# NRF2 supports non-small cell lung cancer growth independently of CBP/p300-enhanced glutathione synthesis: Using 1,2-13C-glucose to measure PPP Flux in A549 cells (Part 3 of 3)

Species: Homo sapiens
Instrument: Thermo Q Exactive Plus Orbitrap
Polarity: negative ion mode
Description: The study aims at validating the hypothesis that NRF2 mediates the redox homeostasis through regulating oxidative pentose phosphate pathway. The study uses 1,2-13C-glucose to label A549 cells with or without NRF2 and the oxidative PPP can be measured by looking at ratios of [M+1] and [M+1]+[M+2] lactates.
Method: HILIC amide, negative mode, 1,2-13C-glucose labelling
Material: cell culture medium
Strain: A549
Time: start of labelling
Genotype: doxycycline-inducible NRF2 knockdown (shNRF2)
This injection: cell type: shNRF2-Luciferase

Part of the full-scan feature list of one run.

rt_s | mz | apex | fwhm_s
400 | 173.030 | 9.7e4 | 3
400 | 125.899 | 1.8e5 | 4
400 | 172.949 | 1.0e5 | 10
401 | 76.969 | 1.5e5 | 2
401 | 125.899 | 2.0e5 | 2
401 | 154.938 | 1.3e5 | 2
401 | 96.968 | 1.3e6 | 2
401 | 116.886 | 1.6e5 | 2
401 | 282.545 | 1.7e5 | 3
402 | 134.046 | 1.1e6 | 8
402 | 118.926 | 6.5e5 | 44
402 | 116.969 | 1.5e5 | 2
402 | 173.031 | 9.5e4 | 2
402 | 173.081 | 8.3e4 | 18
403 | 94.979 | 1.5e6 | 3
403 | 99.924 | 2.2e5 | 3
403 | 76.969 | 1.5e5 | 2
403 | 252.924 | 1.0e5 | 5
403 | 383.568 | 1.2e5 | 3
403 | 116.887 | 1.5e5 | 2
403 | 154.939 | 1.3e5 | 2
403 | 288.040 | 1.0e5 | 10
403 | 388.812 | 8.6e4 | 2
404 | 99.924 | 1.7e5 | 1
404 | 116.923 | 1.5e5 | 17
404 | 364.562 | 9.3e4 | 4
404 | 250.361 | 8.5e4 | 5
405 | 96.968 | 1.2e6 | 4
405 | 377.731 | 1.3e5 | 2
405 | 456.995 | 8.7e4 | 8
405 | 116.923 | 1.4e5 | 7
405 | 137.026 | 1.0e5 | 4
406 | 116.886 | 1.5e5 | 2
406 | 154.938 | 1.3e5 | 2
406 | 134.046 | 1.1e6 | 2
406 | 116.933 | 3.9e5 | 2
407 | 94.979 | 1.5e6 | 3
407 | 76.969 | 1.5e5 | 4
407 | 134.046 | 1.0e6 | 2
407 | 116.968 | 1.7e5 | 7
407 | 125.899 | 1.7e5 | 6
407 | 217.011 | 1.5e5 | 3
407 | 155.063 | 1.3e5 | 4
407 | 173.030 | 1.1e5 | 4
407 | 154.941 | 8.9e4 | 5
407 | 240.871 | 8.4e4 | 5
408 | 94.979 | 1.5e6 | 3
408 | 114.933 | 9.8e5 | 1
409 | 96.968 | 1.0e6 | 3
409 | 116.923 | 1.6e5 | 11
409 | 194.896 | 8.9e4 | 4
410 | 116.933 | 4.0e5 | 4
410 | 76.969 | 1.9e5 | 2
410 | 125.899 | 1.7e5 | 2
410 | 511.425 | 1.0e5 | 10
410 | 116.886 | 1.6e5 | 4
411 | 134.046 | 1.2e6 | 4
411 | 137.026 | 1.2e5 | 6
411 | 94.979 | 1.5e6 | 2
411 | 125.899 | 1.8e5 | 2
412 | 155.063 | 1.3e5 | 3
412 | 99.924 | 2.2e5 | 9
412 | 116.968 | 1.6e5 | 3
412 | 173.030 | 1.1e5 | 3
412 | 96.968 | 1.1e6 | 2
413 | 125.899 | 1.6e5 | 3
413 | 116.933 | 3.2e5 | 2
413 | 94.979 | 1.6e6 | 2
413 | 234.958 | 8.4e4 | 6
413 | 137.026 | 1.1e5 | 7
415 | 114.933 | 1.1e6 | 2
415 | 116.933 | 3.5e5 | 2
415 | 116.886 | 1.7e5 | 4
415 | 154.938 | 1.4e5 | 4
415 | 172.883 | 1.2e5 | 4
415 | 288.040 | 9.8e4 | 4
415 | 96.968 | 1.0e6 | 2
415 | 125.899 | 1.9e5 | 4
416 | 94.979 | 1.6e6 | 3
416 | 116.923 | 1.5e5 | 4
416 | 62.003 | 2.1e5 | 3
416 | 116.968 | 1.5e5 | 3
416 | 173.031 | 9.7e4 | 4
416 | 76.969 | 1.6e5 | 8
416 | 155.063 | 1.3e5 | 3
417 | 96.968 | 8.8e5 | 1
417 | 172.949 | 1.2e5 | 20
418 | 61.971 | 2.1e5 | 3
418 | 125.899 | 1.7e5 | 2
418 | 94.979 | 1.6e6 | 3
418 | 99.924 | 2.0e5 | 7
418 | 376.734 | 9.0e4 | 3
418 | 383.066 | 1.2e5 | 7
419 | 96.968 | 9.9e5 | 5
419 | 125.899 | 1.5e5 | 2
420 | 155.063 | 1.4e5 | 3
420 | 118.926 | 6.1e5 | 16
420 | 116.933 | 3.9e5 | 7
420 | 116.923 | 1.5e5 | 5
420 | 172.950 | 1.2e5 | 5
420 | 173.031 | 1.1e5 | 3
421 | 94.979 | 1.6e6 | 1
421 | 217.011 | 1.6e5 | 12
421 | 125.899 | 2.1e5 | 2
422 | 61.971 | 2.2e5 | 3
422 | 116.886 | 1.7e5 | 3
422 | 511.425 | 1.2e5 | 5
422 | 137.026 | 8.8e4 | 3
423 | 116.923 | 1.6e5 | 6
423 | 99.924 | 2.3e5 | 2
423 | 172.883 | 1.3e5 | 4
424 | 136.990 | 6.7e5 | 46
424 | 125.899 | 1.8e5 | 3
424 | 288.040 | 8.4e4 | 2
424 | 240.871 | 8.4e4 | 3
424 | 94.979 | 1.6e6 | 3
424 | 155.063 | 1.5e5 | 3
425 | 134.046 | 1.3e6 | 13
425 | 118.926 | 6.3e5 | 8
425 | 60.031 | 1.5e5 | 3
425 | 99.924 | 1.8e5 | 3
425 | 173.031 | 1.2e5 | 3
426 | 116.933 | 4.0e5 | 7
426 | 61.971 | 2.1e5 | 3
426 | 116.886 | 1.7e5 | 2
426 | 116.924 | 1.4e5 | 5
426 | 134.046 | 1.4e6 | 3
427 | 96.968 | 8.8e5 | 17
427 | 62.003 | 2.2e5 | 3
427 | 116.968 | 1.8e5 | 3
427 | 155.063 | 1.3e5 | 3
427 | 377.731 | 1.3e5 | 2
428 | 173.031 | 1.2e5 | 3
428 | 125.899 | 1.7e5 | 4
428 | 116.923 | 1.4e5 | 4
428 | 76.969 | 1.7e5 | 2
429 | 116.886 | 1.7e5 | 2
429 | 363.112 | 8.5e4 | 7
429 | 76.969 | 1.6e5 | 2
430 | 114.933 | 1.1e6 | 2
430 | 116.923 | 1.5e5 | 7
430 | 172.949 | 1.4e5 | 22
430 | 173.030 | 1.2e5 | 4
430 | 125.899 | 1.7e5 | 5
431 | 301.052 | 9.4e4 | 6
431 | 134.046 | 1.4e6 | 5
431 | 114.933 | 1.0e6 | 6
432 | 155.063 | 1.5e5 | 4
432 | 99.924 | 2.2e5 | 7
434 | 116.933 | 4.1e5 | 7
434 | 137.026 | 1.2e5 | 3
434 | 234.983 | 8.6e4 | 10
434 | 155.063 | 1.5e5 | 3
434 | 173.031 | 1.1e5 | 4
435 | 60.031 | 1.5e5 | 3
435 | 116.923 | 1.8e5 | 9
436 | 154.994 | 1.9e5 | 83
436 | 125.899 | 1.9e5 | 6
436 | 116.886 | 1.7e5 | 2
436 | 297.280 | 8.9e4 | 30
437 | 246.937 | 8.4e4 | 7
437 | 134.046 | 1.3e6 | 4
437 | 142.019 | 2.9e5 | 13
437 | 154.994 | 1.8e5 | 2
438 | 125.899 | 1.6e5 | 2
439 | 134.046 | 1.3e6 | 1
439 | 60.001 | 1.3e5 | 2
439 | 154.940 | 1.1e5 | 2
439 | 116.968 | 1.8e5 | 4
439 | 155.063 | 1.4e5 | 2
439 | 327.003 | 1.3e5 | 11
439 | 173.031 | 1.2e5 | 4
439 | 169.876 | 9.1e4 | 3
439 | 142.019 | 2.7e5 | 12
439 | 99.924 | 2.0e5 | 8
440 | 114.933 | 1.1e6 | 2
440 | 137.026 | 1.1e5 | 3
441 | 76.969 | 1.8e5 | 5
441 | 154.938 | 1.5e5 | 3
441 | 172.883 | 1.2e5 | 3
441 | 125.899 | 1.8e5 | 3
441 | 422.149 | 8.9e4 | 6
441 | 80.973 | 1.0e5 | 4
442 | 155.063 | 1.5e5 | 3
442 | 173.031 | 1.1e5 | 3
442 | 125.899 | 1.7e5 | 3
442 | 60.031 | 1.5e5 | 3
442 | 76.969 | 1.6e5 | 2
443 | 116.930 | 4.0e5 | 1
443 | 137.026 | 1.2e5 | 12
443 | 116.887 | 1.7e5 | 4
443 | 194.914 | 8.4e4 | 2
444 | 202.025 | 1.3e5 | 3
444 | 116.923 | 1.7e5 | 11
444 | 68.013 | 1.2e5 | 2
445 | 80.973 | 8.3e4 | 9
445 | 116.933 | 4.4e5 | 4
445 | 99.924 | 2.1e5 | 6
445 | 125.899 | 1.8e5 | 3
446 | 125.899 | 2.0e5 | 3
446 | 155.063 | 1.4e5 | 3
446 | 173.030 | 1.1e5 | 3
447 | 363.112 | 8.7e4 | 21
448 | 99.924 | 2.2e5 | 4
448 | 76.969 | 1.6e5 | 4
448 | 194.914 | 8.4e4 | 2
448 | 96.968 | 8.3e5 | 8
448 | 123.901 | 5.1e5 | 3
449 | 116.968 | 1.6e5 | 3
449 | 155.063 | 1.4e5 | 3
449 | 173.030 | 1.1e5 | 3
449 | 116.933 | 3.8e5 | 3
449 | 169.876 | 8.5e4 | 11
450 | 136.990 | 6.7e5 | 33
450 | 123.901 | 4.7e5 | 4
450 | 172.950 | 1.3e5 | 14
450 | 114.933 | 1.1e6 | 6
450 | 94.979 | 1.6e6 | 2
451 | 142.019 | 2.8e5 | 8
451 | 125.899 | 1.9e5 | 5
451 | 116.923 | 1.6e5 | 6
452 | 60.019 | 2.4e5 | 3
452 | 60.031 | 1.6e5 | 3
452 | 155.063 | 1.4e5 | 3
452 | 96.968 | 7.2e5 | 4
452 | 76.969 | 1.6e5 | 2
453 | 134.046 | 1.5e6 | 18
453 | 116.886 | 1.8e5 | 2
453 | 60.014 | 1.1e5 | 12
454 | 169.876 | 8.4e4 | 3
454 | 116.933 | 4.1e5 | 2
454 | 125.899 | 1.9e5 | 3
454 | 194.915 | 8.5e4 | 2
454 | 155.063 | 1.5e5 | 4
454 | 80.973 | 9.0e4 | 22
455 | 116.968 | 1.8e5 | 4
455 | 173.030 | 1.2e5 | 3
455 | 116.923 | 1.5e5 | 8
455 | 172.949 | 1.2e5 | 13
455 | 282.796 | 8.5e4 | 4
455 | 383.066 | 1.1e5 | 3
456 | 96.968 | 6.6e5 | 2
456 | 118.926 | 6.9e5 | 27
456 | 116.933 | 4.4e5 | 4
456 | 137.026 | 1.1e5 | 5
456 | 95.980 | 8.8e4 | 2
457 | 125.899 | 2.0e5 | 3
457 | 383.317 | 1.4e5 | 2
457 | 116.923 | 1.5e5 | 6
457 | 114.933 | 1.2e6 | 1
457 | 116.886 | 1.8e5 | 4
457 | 76.969 | 1.8e5 | 3
459 | 99.924 | 2.3e5 | 6
459 | 116.933 | 4.2e5 | 3
459 | 116.968 | 1.7e5 | 4
459 | 155.063 | 1.5e5 | 4
459 | 154.940 | 8.7e4 | 1
459 | 325.311 | 8.6e4 | 2
459 | 194.915 | 1.1e5 | 2
459 | 173.031 | 1.1e5 | 3
459 | 383.568 | 9.1e4 | 4
459 | 365.556 | 8.3e4 | 15
460 | 125.899 | 1.8e5 | 4
461 | 125.899 | 1.9e5 | 2
462 | 172.950 | 1.3e5 | 8
462 | 173.031 | 1.1e5 | 4
463 | 134.046 | 1.4e6 | 7
463 | 155.063 | 1.4e5 | 3
463 | 282.545 | 1.2e5 | 4
463 | 132.953 | 8.9e4 | 72
463 | 125.899 | 1.9e5 | 3
464 | 76.969 | 1.9e5 | 6
464 | 116.886 | 1.8e5 | 3
464 | 154.938 | 1.5e5 | 3
464 | 383.317 | 9.8e4 | 1
464 | 116.923 | 1.8e5 | 8
465 | 134.046 | 1.4e6 | 3
465 | 137.026 | 1.2e5 | 2
465 | 169.876 | 1.1e5 | 12
465 | 96.968 | 6.8e5 | 13
465 | 99.924 | 2.0e5 | 2
465 | 226.875 | 9.3e4 | 7
466 | 114.934 | 1.1e6 | 10
466 | 125.899 | 2.1e5 | 4
466 | 116.968 | 1.9e5 | 3
466 | 173.031 | 1.1e5 | 3
466 | 154.940 | 9.0e4 | 1
466 | 384.972 | 8.7e4 | 13
466 | 155.063 | 1.4e5 | 3
467 | 76.969 | 1.4e5 | 1
467 | 99.924 | 2.0e5 | 2
468 | 116.886 | 1.7e5 | 2
468 | 137.026 | 1.3e5 | 11
468 | 125.899 | 1.9e5 | 2
468 | 76.969 | 1.8e5 | 3
468 | 172.949 | 1.3e5 | 6
468 | 123.901 | 5.7e5 | 23
468 | 404.980 | 8.7e4 | 8
469 | 94.979 | 1.6e6 | 1
469 | 116.968 | 1.8e5 | 3
469 | 173.031 | 1.1e5 | 3
469 | 134.046 | 1.3e6 | 3
469 | 99.924 | 2.0e5 | 6
469 | 125.899 | 2.0e5 | 1
469 | 383.317 | 8.5e4 | 6
470 | 116.933 | 4.7e5 | 2
470 | 116.886 | 1.9e5 | 2
470 | 172.950 | 1.4e5 | 4
470 | 172.883 | 1.1e5 | 2
471 | 76.969 | 1.3e5 | 2
471 | 125.899 | 2.0e5 | 2
472 | 116.968 | 1.7e5 | 1
472 | 155.063 | 1.5e5 | 2
472 | 116.923 | 1.7e5 | 8
473 | 154.940 | 1.4e5 | 3
473 | 172.885 | 1.0e5 | 3
473 | 169.876 | 9.5e4 | 5
473 | 116.933 | 4.6e5 | 3
473 | 116.887 | 1.4e5 | 2
473 | 172.950 | 1.2e5 | 5
473 | 116.968 | 1.8e5 | 3
474 | 155.063 | 1.4e5 | 3
474 | 173.030 | 1.1e5 | 5
474 | 125.899 | 2.2e5 | 2
474 | 76.969 | 1.6e5 | 4
475 | 116.933 | 4.5e5 | 1
475 | 125.899 | 2.4e5 | 5
475 | 61.971 | 2.2e5 | 3
475 | 116.923 | 1.6e5 | 9
475 | 469.161 | 8.7e4 | 5
476 | 116.933 | 4.4e5 | 1
477 | 99.924 | 2.0e5 | 3
478 | 154.940 | 8.5e4 | 2
